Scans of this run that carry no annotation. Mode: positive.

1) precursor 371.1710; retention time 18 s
{118.0648, 63},
{119.0670, 11},
{125.0470, 7},
{140.0424, 24},
{163.9998, 9},
{167.0866, 14},
{191.0421, 17},
{193.9916, 11},
{194.0932, 15},
{195.0770, 100},
{196.0819, 12},
{208.0651, 6},
{237.0882, 12},
{241.0624, 6},
{254.1140, 98},
{255.1151, 9},
{354.1346, 6},
{369.1130, 8}

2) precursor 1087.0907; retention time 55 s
{63.9334, 10},
{103.0580, 9},
{120.0777, 8},
{166.0852, 17},
{248.0952, 11},
{316.2384, 9},
{485.2531, 7},
{527.1684, 8},
{726.2661, 9},
{922.0082, 100},
{922.1530, 6},
{923.0142, 24},
{924.0070, 7}

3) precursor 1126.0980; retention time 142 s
{146.0611, 11},
{181.8027, 10},
{188.0706, 74},
{189.0751, 11},
{203.0531, 13},
{205.0960, 100},
{205.1291, 10},
{206.0942, 18},
{279.1552, 11},
{312.2885, 10},
{365.0990, 9},
{380.1756, 11},
{556.7433, 9},
{563.2116, 9},
{579.0505, 10},
{628.7170, 12},
{922.0104, 31},
{923.1329, 9}

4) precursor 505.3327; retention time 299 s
{110.0726, 12},
{131.0835, 13},
{206.0296, 14},
{234.1990, 13},
{245.1857, 14},
{266.8743, 14},
{284.1392, 12},
{305.1245, 12},
{310.2259, 13},
{314.1740, 16},
{317.0593, 12},
{327.2098, 13},
{336.0355, 13},
{339.2170, 13},
{407.6754, 13},
{437.1536, 12},
{472.7515, 15},
{505.3351, 100}

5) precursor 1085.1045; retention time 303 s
{294.1514, 19},
{302.1661, 16},
{344.1788, 100},
{344.2298, 14},
{353.2391, 15},
{454.2381, 23},
{518.3024, 16},
{538.3508, 14},
{583.3270, 18},
{619.3476, 16},
{795.8423, 14},
{813.3904, 14},
{848.4164, 20},
{848.4583, 20},
{926.4951, 35},
{927.5002, 29},
{1025.5657, 14},
{1032.6226, 15}

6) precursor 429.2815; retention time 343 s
{98.9781, 11},
{125.0657, 10},
{131.0016, 20},
{133.0640, 11},
{140.0677, 13},
{149.0135, 11},
{162.1056, 10},
{174.0807, 11},
{218.9872, 13},
{227.0949, 10},
{261.0539, 11},
{265.0227, 10},
{293.0914, 11},
{295.0140, 10},
{373.2066, 11},
{387.2355, 19},
{388.2364, 10},
{429.2797, 100}

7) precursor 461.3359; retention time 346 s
{85.0124, 12},
{110.0715, 13},
{125.1595, 11},
{133.0679, 20},
{169.0870, 12},
{202.0095, 12},
{214.0592, 14},
{217.1565, 22},
{229.1538, 34},
{233.1896, 100},
{234.1947, 22},
{244.0481, 13},
{260.0312, 14},
{276.1246, 13},
{349.1603, 12},
{366.1865, 13},
{387.0793, 13},
{395.9530, 12}

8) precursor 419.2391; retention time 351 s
{91.0527, 13},
{133.0620, 12},
{144.0459, 10},
{161.1001, 9},
{177.0918, 10},
{178.0640, 12},
{180.9725, 12},
{212.0219, 11},
{225.0866, 12},
{251.0820, 11},
{251.8922, 12},
{276.1670, 12},
{279.1283, 11},
{289.0120, 15},
{289.1303, 10},
{323.3627, 11},
{416.7727, 10},
{419.2389, 100}

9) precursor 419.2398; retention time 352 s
{48.9774, 10},
{115.0889, 10},
{133.0631, 10},
{149.0221, 10},
{166.0757, 11},
{175.0369, 10},
{192.0782, 13},
{197.0108, 10},
{199.1147, 10},
{235.0758, 10},
{264.9421, 10},
{269.0837, 11},
{271.1519, 12},
{322.2553, 12},
{349.1298, 10},
{414.1751, 11},
{417.1703, 11},
{419.2372, 100}

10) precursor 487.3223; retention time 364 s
{111.0641, 9},
{133.0609, 9},
{161.0772, 9},
{171.0776, 9},
{182.9944, 9},
{208.9990, 10},
{220.0831, 11},
{223.1283, 9},
{253.1398, 9},
{267.9240, 11},
{269.9940, 10},
{291.9968, 9},
{301.9587, 9},
{387.0174, 14},
{420.8936, 9},
{445.1657, 9},
{445.2760, 15},
{487.3215, 100}

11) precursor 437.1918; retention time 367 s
{81.0705, 7},
{105.0757, 6},
{110.0733, 6},
{116.9646, 7},
{121.0655, 6},
{137.0958, 6},
{138.0938, 6},
{145.0616, 7},
{159.1153, 5},
{169.0219, 6},
{227.1160, 5},
{229.1548, 6},
{247.9793, 7},
{248.0984, 6},
{303.1193, 8},
{305.0513, 5},
{375.2104, 5},
{437.1923, 100}

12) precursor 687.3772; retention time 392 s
{317.1421, 7},
{317.2029, 3},
{318.1415, 4},
{323.1547, 10},
{335.1529, 22},
{336.1599, 8},
{353.1635, 17},
{407.1833, 3},
{409.1215, 4},
{409.1882, 100},
{410.1942, 40},
{411.1897, 6},
{413.2670, 5},
{595.3323, 8}

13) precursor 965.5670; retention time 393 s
{409.1895, 100},
{410.1913, 22},
{411.1942, 4},
{595.3254, 10},
{596.3345, 4},
{687.3783, 7}

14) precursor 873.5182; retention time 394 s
{171.0152, 12},
{216.7486, 10},
{285.7732, 10},
{298.0850, 13},
{335.1585, 19},
{353.1676, 14},
{470.7131, 12},
{490.1544, 10},
{527.2961, 10},
{539.2685, 13},
{540.2830, 15},
{549.0158, 10},
{595.3300, 100},
{595.4329, 16},
{596.3303, 45},
{597.3306, 12},
{597.4428, 12},
{814.3536, 10}

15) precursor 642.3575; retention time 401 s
{115.0377, 7},
{135.1175, 14},
{144.9755, 8},
{155.0097, 7},
{170.0813, 7},
{206.0999, 7},
{240.1965, 7},
{311.1949, 9},
{312.0842, 7},
{331.1875, 100},
{332.1921, 28},
{335.2376, 7},
{337.1053, 10},
{339.2870, 35},
{339.3327, 7},
{340.2882, 21},
{349.2053, 8},
{558.3200, 9}

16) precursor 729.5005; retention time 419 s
{157.1355, 8},
{159.0877, 7},
{240.2272, 7},
{258.1469, 7},
{294.9734, 9},
{315.1893, 7},
{316.8113, 7},
{344.1591, 13},
{376.2460, 100},
{377.2457, 22},
{379.2064, 15},
{512.3487, 7},
{546.3083, 7},
{546.7126, 7},
{606.9800, 7},
{675.2191, 8},
{695.3635, 10},
{727.0752, 8}

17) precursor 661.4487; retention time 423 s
{80.9489, 14},
{118.0853, 12},
{136.0597, 16},
{151.0090, 16},
{185.1305, 11},
{212.0247, 13},
{251.2271, 13},
{268.1878, 13},
{329.1833, 15},
{341.0867, 12},
{353.1418, 15},
{362.2401, 12},
{376.2395, 13},
{404.2227, 14},
{419.3455, 11},
{548.9835, 12},
{604.6170, 12},
{661.4490, 100}

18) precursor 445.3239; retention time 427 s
{117.0874, 37},
{124.1115, 34},
{208.1292, 34},
{211.0933, 37},
{213.1087, 58},
{236.1246, 100},
{237.1324, 41},
{254.1350, 54},
{272.1147, 42},
{276.1136, 33},
{288.1368, 37},
{337.1407, 35},
{338.2833, 33},
{385.1754, 38},
{386.1865, 36},
{403.3192, 34},
{426.2158, 33},
{433.1716, 34}

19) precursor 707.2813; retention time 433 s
{89.0605, 10},
{147.0557, 10},
{164.9223, 10},
{168.8256, 9},
{209.1140, 9},
{229.8475, 10},
{271.2763, 9},
{292.1634, 9},
{338.1119, 10},
{349.0258, 10},
{359.1140, 9},
{365.1351, 100},
{366.1378, 35},
{368.1441, 13},
{406.0352, 10},
{413.2594, 15},
{613.1816, 10},
{645.0404, 9}

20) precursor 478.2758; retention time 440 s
{121.1005, 12},
{123.1148, 12},
{147.0725, 12},
{157.0159, 10},
{162.0500, 10},
{199.1371, 9},
{208.9932, 8},
{222.1082, 8},
{266.1730, 8},
{307.0893, 13},
{307.1241, 12},
{363.9444, 8},
{370.1638, 8},
{421.2485, 10},
{422.2108, 15},
{423.2171, 9},
{441.2943, 9},
{478.2747, 100}

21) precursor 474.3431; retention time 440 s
{87.0403, 60},
{108.0864, 100},
{117.0923, 71},
{120.9693, 56},
{137.1283, 50},
{199.1287, 68},
{203.0980, 57},
{205.1315, 57},
{222.1049, 61},
{222.1494, 76},
{237.1131, 59},
{252.9975, 55},
{377.3274, 53},
{428.1761, 72},
{429.1969, 64},
{445.1027, 50},
{472.2886, 59},
{472.3448, 55}

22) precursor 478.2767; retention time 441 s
{141.8450, 7},
{147.1112, 7},
{151.0139, 8},
{155.0072, 8},
{156.0956, 8},
{173.1249, 7},
{200.9197, 10},
{222.1085, 7},
{223.0927, 8},
{271.2567, 9},
{293.0850, 9},
{293.1735, 7},
{314.8189, 7},
{341.3024, 31},
{420.2432, 7},
{422.2166, 9},
{474.0791, 8},
{478.2767, 100}

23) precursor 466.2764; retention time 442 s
{111.0411, 10},
{149.0246, 11},
{154.0805, 15},
{165.0934, 10},
{166.1216, 15},
{202.1160, 12},
{211.0561, 11},
{212.1266, 42},
{230.1383, 16},
{254.8729, 11},
{272.1479, 100},
{294.1330, 34},
{295.1379, 12},
{337.2170, 11},
{384.2668, 38},
{385.2881, 10},
{406.2557, 33},
{407.2362, 13}

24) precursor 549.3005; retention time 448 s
{106.9836, 10},
{136.0760, 11},
{169.0479, 11},
{209.0804, 14},
{220.1010, 10},
{242.9248, 12},
{246.1983, 11},
{247.1944, 10},
{288.0497, 10},
{291.2299, 20},
{319.2187, 11},
{322.2091, 11},
{379.1689, 100},
{380.1722, 16},
{381.1798, 16},
{465.2348, 11},
{487.2148, 10},
{496.4952, 10}

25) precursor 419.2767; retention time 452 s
{83.0099, 15},
{95.0838, 16},
{137.0685, 15},
{142.0561, 11},
{167.9926, 11},
{184.9902, 13},
{188.9561, 12},
{200.1009, 12},
{204.0799, 16},
{215.8398, 16},
{236.1779, 11},
{305.7851, 11},
{308.1367, 11},
{333.1596, 13},
{363.2365, 14},
{381.1764, 13},
{389.2214, 11},
{419.2778, 100}

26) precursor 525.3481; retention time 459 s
{95.0836, 14},
{117.0889, 36},
{134.0198, 14},
{156.8939, 14},
{157.1106, 17},
{197.0750, 16},
{215.1507, 14},
{216.1052, 15},
{233.1767, 20},
{255.1566, 14},
{280.1567, 18},
{357.2704, 19},
{376.7137, 16},
{389.2456, 18},
{393.1248, 18},
{447.2860, 16},
{506.1758, 14},
{525.3438, 100}

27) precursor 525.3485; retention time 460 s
{89.0624, 9},
{101.0998, 10},
{117.0941, 16},
{133.0855, 17},
{175.1310, 24},
{186.1219, 12},
{233.1749, 15},
{255.1569, 11},
{310.6917, 9},
{313.2022, 15},
{339.1620, 9},
{389.2518, 12},
{405.1986, 13},
{430.2770, 9},
{450.2240, 9},
{466.1228, 10},
{505.3268, 11},
{525.3474, 100}

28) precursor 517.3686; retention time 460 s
{101.0598, 13},
{143.0005, 12},
{208.0547, 12},
{234.1777, 12},
{237.1072, 14},
{250.1096, 12},
{313.0685, 11},
{313.2009, 19},
{342.1523, 16},
{379.9272, 12},
{389.2497, 19},
{408.2175, 15},
{445.2793, 12},
{447.2953, 19},
{463.2089, 12},
{505.3217, 15},
{506.3331, 13},
{517.3737, 100}

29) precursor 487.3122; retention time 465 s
{132.1074, 70},
{134.0173, 48},
{149.0561, 53},
{177.1075, 52},
{184.9842, 51},
{185.0899, 43},
{212.9693, 65},
{246.1109, 46},
{257.1025, 50},
{273.1167, 53},
{285.2089, 46},
{291.1302, 81},
{311.2594, 53},
{361.2720, 56},
{371.1612, 43},
{375.1858, 86},
{485.2934, 50},
{487.3110, 100}

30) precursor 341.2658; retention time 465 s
{87.9832, 14},
{93.0687, 20},
{110.0713, 11},
{111.0768, 8},
{165.0194, 10},
{172.1219, 8},
{202.0428, 9},
{226.1496, 8},
{239.0641, 11},
{240.2319, 11},
{245.0735, 12},
{266.0889, 8},
{280.7014, 11},
{284.2865, 11},
{295.2023, 9},
{322.3411, 7},
{339.2132, 11},
{341.2662, 100}

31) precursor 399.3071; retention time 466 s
{105.0799, 11},
{109.0828, 14},
{115.1145, 11},
{115.9671, 15},
{118.0875, 12},
{155.0865, 11},
{158.0714, 14},
{159.0201, 14},
{186.9387, 9},
{214.9409, 11},
{219.1729, 13},
{222.2266, 10},
{222.8998, 12},
{259.1626, 13},
{270.1774, 13},
{343.2342, 13},
{382.4071, 11},
{399.3076, 100}

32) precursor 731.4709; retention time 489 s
{120.9849, 16},
{129.1011, 25},
{184.0736, 21},
{242.1790, 17},
{242.2904, 15},
{272.1599, 23},
{273.1595, 15},
{316.1702, 21},
{344.1600, 18},
{355.3837, 18},
{377.2299, 100},
{378.2350, 34},
{393.2085, 15},
{504.3226, 15},
{591.5427, 20},
{593.3066, 18},
{686.8256, 16},
{687.4464, 20}

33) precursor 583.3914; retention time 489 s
{101.1019, 27},
{117.0886, 17},
{157.1043, 30},
{158.1267, 15},
{164.9252, 16},
{175.1367, 16},
{186.1250, 23},
{207.1413, 16},
{253.8271, 16},
{273.1957, 18},
{283.0983, 16},
{334.1690, 16},
{389.2514, 34},
{447.2927, 20},
{506.3244, 21},
{522.3287, 16},
{563.3812, 19},
{583.3892, 100}

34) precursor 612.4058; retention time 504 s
{99.0812, 10},
{115.0826, 14},
{137.1075, 11},
{145.0881, 9},
{157.1018, 10},
{186.1211, 23},
{215.1421, 11},
{244.1699, 17},
{281.1372, 9},
{284.0889, 9},
{325.2780, 10},
{353.2649, 13},
{354.2686, 11},
{409.2745, 11},
{495.4017, 10},
{513.9883, 10},
{583.2863, 10},
{612.4000, 100}

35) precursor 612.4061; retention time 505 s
{102.0595, 8},
{117.0905, 21},
{157.1042, 20},
{186.1202, 8},
{206.1323, 7},
{233.1671, 8},
{244.1674, 7},
{255.1652, 7},
{282.0888, 9},
{302.2147, 9},
{313.2831, 7},
{387.2245, 7},
{389.2534, 14},
{447.2964, 10},
{552.3939, 10},
{609.3240, 10},
{609.3806, 7},
{612.4010, 100}

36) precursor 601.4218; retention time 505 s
{87.0441, 31},
{97.1044, 30},
{108.0871, 56},
{117.0909, 96},
{118.0940, 28},
{143.1027, 28},
{157.1020, 47},
{175.1331, 79},
{186.1216, 40},
{215.1664, 34},
{233.1713, 80},
{283.1734, 28},
{336.1804, 49},
{371.2201, 30},
{389.2519, 100},
{447.2953, 64},
{505.3302, 30},
{563.3721, 34}

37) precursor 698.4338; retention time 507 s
{129.0725, 21},
{173.0726, 12},
{272.1514, 11},
{305.2600, 14},
{337.1442, 13},
{369.0559, 12},
{371.1652, 16},
{445.3507, 14},
{465.2584, 12},
{490.6787, 11},
{524.2426, 11},
{571.7493, 13},
{579.2939, 15},
{638.4180, 27},
{695.3857, 22},
{696.4127, 24},
{696.4560, 12},
{698.4343, 100}

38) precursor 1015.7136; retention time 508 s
{230.1432, 4},
{293.9468, 4},
{350.2676, 5},
{353.2675, 8},
{354.2636, 4},
{404.2110, 4},
{519.2297, 4},
{519.2630, 5},
{530.2451, 4},
{574.3362, 4},
{684.4407, 4},
{685.2418, 4},
{685.4323, 100},
{686.4375, 54},
{686.9706, 4},
{687.4339, 14},
{687.5146, 7},
{688.4405, 4}

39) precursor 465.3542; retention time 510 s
{86.0934, 4},
{132.1016, 8},
{135.0005, 5},
{150.0993, 4},
{190.1164, 4},
{202.0911, 4},
{220.1749, 5},
{221.0785, 4},
{222.1231, 4},
{283.2856, 5},
{311.3006, 6},
{353.2273, 9},
{353.2630, 6},
{368.3526, 6},
{368.4416, 4},
{385.3053, 4},
{463.4360, 5},
{465.3533, 100}

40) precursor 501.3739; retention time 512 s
{90.0708, 5},
{169.0910, 8},
{175.9825, 7},
{183.0618, 6},
{195.0618, 7},
{197.0766, 7},
{211.0921, 6},
{221.0456, 8},
{223.0652, 5},
{225.9105, 6},
{239.0488, 9},
{265.1224, 5},
{283.2682, 7},
{354.2298, 5},
{393.9138, 6},
{475.6518, 5},
{498.2756, 6},
{501.3768, 100}

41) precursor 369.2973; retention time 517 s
{96.0982, 7},
{103.0580, 5},
{109.1060, 5},
{152.0368, 6},
{156.1727, 6},
{159.0853, 6},
{172.1167, 5},
{189.0077, 6},
{232.1045, 5},
{260.1316, 5},
{280.3385, 6},
{324.3260, 13},
{325.3238, 7},
{326.3293, 5},
{344.2222, 8},
{360.4301, 6},
{367.6861, 5},
{369.2954, 100}

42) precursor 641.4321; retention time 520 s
{81.0329, 19},
{117.0927, 37},
{138.8517, 18},
{175.1302, 26},
{186.1249, 19},
{263.2041, 25},
{271.0536, 18},
{302.7053, 21},
{331.2075, 27},
{361.2569, 18},
{389.2413, 29},
{447.2912, 32},
{504.3284, 21},
{505.3255, 24},
{621.4166, 26},
{625.4577, 19},
{639.3989, 33},
{641.4283, 100}

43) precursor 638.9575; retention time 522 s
{101.0949, 36},
{117.0940, 67},
{157.1251, 62},
{166.0913, 36},
{175.1369, 49},
{177.1147, 37},
{186.1238, 100},
{233.1781, 55},
{332.2420, 36},
{371.2384, 54},
{389.2534, 73},
{447.2926, 73},
{448.2894, 65},
{465.2437, 41},
{496.4247, 42},
{563.3750, 66},
{580.4480, 37},
{637.3961, 50}

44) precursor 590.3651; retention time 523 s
{205.0849, 10},
{207.0667, 7},
{207.1375, 6},
{216.1405, 8},
{223.0980, 19},
{234.1479, 31},
{263.1442, 9},
{280.1539, 9},
{281.1540, 7},
{418.2185, 9},
{419.2188, 12},
{478.2350, 11},
{512.3424, 6},
{530.3474, 18},
{531.3444, 9},
{534.3406, 7},
{588.3448, 8},
{590.3655, 100}

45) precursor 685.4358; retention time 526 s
{120.0811, 4},
{147.1064, 4},
{184.1231, 4},
{213.1697, 4},
{293.0953, 4},
{295.1716, 6},
{299.1845, 4},
{302.9339, 4},
{333.2293, 4},
{334.1686, 5},
{392.2427, 5},
{538.6644, 4},
{608.4180, 5},
{629.4154, 4},
{657.4575, 4},
{682.4293, 4},
{683.4455, 4},
{685.4340, 100}

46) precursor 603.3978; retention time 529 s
{139.1201, 12},
{194.1227, 13},
{279.2010, 25},
{301.1846, 14},
{306.1987, 12},
{334.1386, 13},
{361.2080, 24},
{387.2570, 13},
{389.2109, 11},
{407.2131, 12},
{409.2696, 21},
{410.2758, 12},
{491.2753, 31},
{492.2769, 12},
{521.3950, 26},
{543.3787, 82},
{544.3792, 24},
{603.3984, 100}

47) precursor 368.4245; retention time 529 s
{130.0637, 13},
{135.0807, 8},
{155.0641, 8},
{162.0250, 12},
{163.1454, 7},
{183.0700, 7},
{186.9012, 9},
{198.0840, 9},
{199.0280, 8},
{211.2008, 10},
{212.2392, 6},
{256.2939, 8},
{268.2793, 7},
{271.0443, 12},
{323.2093, 9},
{324.3242, 29},
{325.3357, 11},
{368.4275, 100}

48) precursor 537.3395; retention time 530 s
{144.0771, 17},
{163.1149, 14},
{164.1244, 14},
{190.1219, 14},
{193.1794, 17},
{209.1115, 14},
{220.1808, 14},
{230.1644, 16},
{231.0218, 14},
{256.2398, 17},
{257.2655, 14},
{286.1456, 19},
{301.1790, 16},
{366.1925, 14},
{425.2115, 26},
{477.2274, 15},
{477.3012, 21},
{537.3371, 100}

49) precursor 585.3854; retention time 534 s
{171.0620, 12},
{234.1519, 14},
{246.1420, 12},
{260.1320, 13},
{278.1356, 9},
{281.1355, 9},
{283.2616, 14},
{309.1364, 13},
{317.1818, 22},
{335.1977, 12},
{361.2359, 12},
{388.2442, 14},
{416.2104, 9},
{421.2554, 100},
{422.2589, 29},
{439.3380, 10},
{528.3300, 19},
{585.3871, 38}

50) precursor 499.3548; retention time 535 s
{86.1026, 5},
{137.0610, 6},
{153.0606, 6},
{157.0783, 5},
{178.0852, 5},
{190.1190, 7},
{191.1125, 5},
{208.1608, 5},
{223.0969, 12},
{234.1159, 8},
{236.1286, 8},
{237.1500, 5},
{304.1772, 5},
{335.2200, 65},
{336.2202, 13},
{442.2897, 7},
{443.3015, 8},
{499.3573, 100}

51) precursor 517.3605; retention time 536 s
{149.0615, 9},
{149.1315, 9},
{207.0666, 9},
{213.0721, 12},
{247.1051, 21},
{266.1343, 10},
{275.1708, 9},
{276.1585, 10},
{303.1659, 15},
{304.1594, 11},
{321.1767, 16},
{405.2346, 32},
{406.2436, 27},
{490.3528, 14},
{514.3127, 10},
{515.3403, 11},
{515.3857, 30},
{517.3574, 100}

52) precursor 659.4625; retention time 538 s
{117.0927, 71},
{157.0998, 43},
{157.1223, 51},
{175.1322, 78},
{186.1215, 81},
{233.1736, 73},
{244.1616, 58},
{291.2135, 49},
{331.2084, 38},
{388.2487, 46},
{389.2477, 69},
{447.2967, 39},
{448.3012, 53},
{495.2603, 58},
{505.3330, 50},
{576.3787, 58},
{607.3928, 100},
{657.4531, 44}

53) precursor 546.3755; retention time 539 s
{179.0691, 4},
{225.0742, 17},
{234.1524, 6},
{258.1476, 5},
{322.1322, 5},
{322.1635, 6},
{323.1273, 6},
{377.1921, 6},
{378.2357, 6},
{434.2508, 40},
{435.2503, 11},
{437.2135, 7},
{489.3138, 4},
{490.3209, 4},
{543.3649, 5},
{543.3958, 9},
{544.3867, 7},
{546.3740, 100}

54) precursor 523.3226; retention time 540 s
{89.0568, 7},
{131.0836, 7},
{150.0895, 7},
{173.1014, 7},
{190.1187, 8},
{192.1374, 13},
{237.1531, 11},
{251.1860, 6},
{262.0993, 7},
{264.1226, 21},
{318.1682, 7},
{411.1963, 10},
{412.2022, 7},
{427.2270, 6},
{467.2867, 7},
{520.3047, 11},
{521.3124, 36},
{523.3228, 100}

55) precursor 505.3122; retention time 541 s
{97.1025, 12},
{111.1145, 16},
{151.0750, 16},
{181.1195, 11},
{188.1233, 12},
{237.1144, 32},
{238.1167, 26},
{243.1790, 12},
{254.1357, 12},
{262.1154, 15},
{270.2298, 12},
{290.1826, 12},
{317.1833, 11},
{344.2405, 12},
{393.1819, 13},
{395.1995, 12},
{442.2895, 16},
{505.3103, 100}

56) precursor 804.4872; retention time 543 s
{120.0794, 9},
{140.0669, 8},
{223.1089, 8},
{337.1721, 6},
{371.2214, 7},
{394.2016, 6},
{437.2323, 7},
{445.2914, 16},
{446.3008, 9},
{632.3492, 8},
{685.4372, 9},
{744.4727, 12},
{745.4894, 8},
{801.4885, 18},
{801.5497, 7},
{802.4403, 8},
{802.4832, 24},
{804.4843, 100}

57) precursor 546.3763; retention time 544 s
{132.1051, 8},
{270.2656, 8},
{276.1601, 11},
{302.1040, 9},
{304.1502, 10},
{322.6659, 8},
{331.2315, 8},
{377.1873, 13},
{378.2350, 13},
{407.3543, 12},
{432.2324, 10},
{433.2349, 11},
{434.2498, 37},
{449.8549, 10},
{468.2281, 8},
{543.3795, 10},
{544.3640, 25},
{546.3746, 100}

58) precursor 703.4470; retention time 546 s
{132.1051, 28},
{195.0051, 35},
{215.0719, 13},
{266.8513, 13},
{267.1762, 24},
{277.1919, 15},
{337.1765, 15},
{449.2938, 26},
{562.4513, 14},
{621.4474, 34},
{628.3670, 14},
{643.4276, 59},
{644.4335, 30},
{645.4413, 14},
{646.4184, 18},
{701.4047, 14},
{701.4493, 25},
{703.4503, 100}

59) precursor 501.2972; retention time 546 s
{106.0889, 17},
{123.0818, 16},
{129.0521, 14},
{140.0654, 26},
{163.1045, 18},
{188.9284, 14},
{204.1391, 16},
{209.1178, 16},
{212.2418, 16},
{217.0795, 16},
{237.1106, 15},
{343.2267, 16},
{383.2043, 14},
{401.8719, 16},
{421.4648, 15},
{445.4384, 14},
{457.2856, 24},
{501.2920, 100}

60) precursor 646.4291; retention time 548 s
{97.0632, 16},
{115.0741, 15},
{171.1031, 14},
{191.0272, 16},
{207.1294, 16},
{217.1204, 17},
{229.1187, 18},
{283.1154, 16},
{301.2164, 14},
{398.2217, 14},
{477.3324, 15},
{534.3010, 19},
{535.2945, 15},
{550.9224, 14},
{586.4205, 15},
{587.4185, 16},
{644.4134, 26},
{646.4317, 100}

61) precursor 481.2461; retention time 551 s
{94.1208, 14},
{111.0894, 16},
{143.1052, 14},
{159.0821, 13},
{173.0937, 13},
{189.1637, 12},
{254.0582, 13},
{275.0799, 19},
{281.9254, 12},
{309.1731, 13},
{349.1302, 14},
{365.1976, 16},
{366.2049, 12},
{367.2798, 12},
{425.1867, 21},
{478.3330, 26},
{478.3744, 12},
{481.2479, 100}

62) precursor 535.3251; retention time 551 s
{109.0310, 19},
{139.0762, 16},
{154.1547, 14},
{167.0711, 16},
{176.0380, 15},
{211.0552, 31},
{213.0776, 58},
{219.0995, 14},
{269.1428, 14},
{276.1210, 21},
{278.1430, 15},
{282.2826, 22},
{285.1354, 22},
{363.1703, 14},
{424.1988, 14},
{425.2512, 16},
{533.3338, 21},
{535.3179, 100}

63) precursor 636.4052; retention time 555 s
{164.1012, 14},
{173.0724, 14},
{219.1784, 17},
{220.1863, 15},
{251.0961, 14},
{291.1786, 14},
{366.1245, 16},
{384.0958, 19},
{442.2816, 13},
{479.7790, 13},
{554.4042, 24},
{576.3904, 55},
{577.3714, 13},
{633.2648, 16},
{633.4044, 28},
{634.3893, 15},
{634.4078, 17},
{636.4066, 100}

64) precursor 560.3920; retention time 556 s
{74.0553, 12},
{147.0413, 12},
{188.1015, 11},
{193.0827, 12},
{204.9182, 13},
{208.1665, 12},
{211.0891, 11},
{225.1313, 11},
{286.1794, 23},
{306.1875, 12},
{336.1362, 13},
{345.2178, 18},
{381.2961, 20},
{401.2783, 16},
{421.2407, 12},
{447.2737, 11},
{448.2706, 21},
{560.3883, 100}

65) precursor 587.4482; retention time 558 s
{133.0872, 7},
{163.0589, 6},
{164.0784, 8},
{178.0878, 7},
{209.0422, 8},
{216.9185, 7},
{227.2091, 7},
{238.0993, 8},
{295.2706, 8},
{455.2553, 7},
{478.2441, 14},
{501.3306, 7},
{522.3552, 7},
{530.3511, 7},
{538.3551, 8},
{585.0259, 7},
{585.3328, 8},
{587.4457, 100}

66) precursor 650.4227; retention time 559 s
{182.0798, 12},
{284.1501, 15},
{304.1520, 19},
{326.1556, 12},
{344.1725, 14},
{345.1725, 9},
{456.2978, 30},
{457.3022, 9},
{478.2722, 20},
{479.2826, 11},
{480.2809, 16},
{568.4224, 41},
{569.4291, 14},
{590.3987, 55},
{591.4037, 28},
{647.4223, 18},
{647.4677, 10},
{650.4214, 100}

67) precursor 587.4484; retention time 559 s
{87.0404, 13},
{133.0896, 14},
{195.1062, 15},
{209.0770, 13},
{238.1002, 11},
{241.1074, 12},
{242.7298, 14},
{306.1118, 11},
{307.1073, 15},
{366.1171, 11},
{383.2007, 12},
{404.3471, 13},
{478.2401, 20},
{523.4695, 11},
{565.3460, 12},
{584.5521, 11},
{585.3531, 19},
{587.4493, 100}

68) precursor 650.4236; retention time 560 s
{137.0569, 18},
{219.1001, 14},
{284.1477, 19},
{293.1671, 13},
{304.1455, 13},
{326.1596, 26},
{344.1690, 20},
{396.2737, 30},
{408.2379, 13},
{456.2947, 32},
{478.2760, 17},
{568.4196, 76},
{569.4204, 30},
{590.4000, 97},
{591.4074, 38},
{592.3931, 13},
{647.4376, 22},
{650.4249, 100}

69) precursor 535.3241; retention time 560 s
{127.1219, 19},
{193.0500, 17},
{211.0648, 30},
{235.1697, 22},
{254.1352, 19},
{267.1221, 18},
{269.1392, 25},
{282.2814, 18},
{294.1286, 27},
{363.1789, 28},
{365.1940, 21},
{418.2285, 23},
{423.1954, 18},
{475.3107, 30},
{477.3191, 42},
{478.3129, 22},
{533.3716, 20},
{535.3244, 100}

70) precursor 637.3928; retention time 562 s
{193.0838, 12},
{209.0795, 14},
{211.0965, 92},
{212.0985, 20},
{253.1053, 12},
{271.1137, 19},
{272.1231, 14},
{283.2620, 11},
{290.1523, 11},
{295.1138, 12},
{325.1704, 10},
{465.2473, 12},
{525.2613, 14},
{576.3901, 22},
{577.3765, 13},
{578.3774, 17},
{635.3797, 40},
{637.3907, 100}

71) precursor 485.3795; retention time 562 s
{126.0550, 4},
{151.0711, 5},
{166.0810, 5},
{179.0071, 4},
{184.8874, 4},
{194.0895, 7},
{199.1318, 5},
{200.8728, 6},
{227.1134, 4},
{235.1462, 5},
{282.1445, 6},
{285.1892, 5},
{371.1614, 5},
{377.1912, 4},
{403.0769, 5},
{415.2769, 4},
{460.3812, 5},
{485.3804, 100}

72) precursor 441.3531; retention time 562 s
{83.0479, 7},
{131.0882, 8},
{151.0385, 8},
{157.1083, 8},
{167.0354, 12},
{176.0775, 9},
{179.2040, 7},
{183.0619, 8},
{212.1986, 7},
{217.1179, 7},
{226.8738, 7},
{271.1686, 10},
{277.7287, 7},
{284.1628, 7},
{303.0722, 7},
{379.2651, 7},
{439.3637, 7},
{441.3557, 100}

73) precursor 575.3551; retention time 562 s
{45.9268, 15},
{227.1284, 15},
{251.0839, 35},
{295.1411, 15},
{325.1313, 15},
{349.1752, 21},
{350.1517, 24},
{351.1033, 34},
{460.2639, 26},
{461.2986, 43},
{462.2828, 17},
{463.2286, 73},
{515.3597, 16},
{519.2933, 16},
{572.3914, 25},
{573.4222, 34},
{573.5452, 15},
{575.3552, 100}

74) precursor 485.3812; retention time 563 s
{95.0838, 6},
{139.0818, 5},
{175.0216, 6},
{195.0991, 5},
{210.1421, 6},
{223.1022, 6},
{227.1407, 5},
{257.1701, 6},
{258.2104, 6},
{281.1852, 5},
{283.2658, 5},
{383.2754, 5},
{419.4198, 5},
{458.3661, 9},
{460.3737, 7},
{461.3890, 6},
{482.5408, 6},
{485.3808, 100}

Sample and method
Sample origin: Pseudomonas aeruginosa
Acquired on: maXis
Preparation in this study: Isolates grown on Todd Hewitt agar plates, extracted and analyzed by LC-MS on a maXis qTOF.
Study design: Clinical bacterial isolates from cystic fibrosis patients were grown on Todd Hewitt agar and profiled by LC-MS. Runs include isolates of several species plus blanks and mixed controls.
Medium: Todd Hewitt agar
Material: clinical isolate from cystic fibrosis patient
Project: CF Strains Todd Hewitt Agar
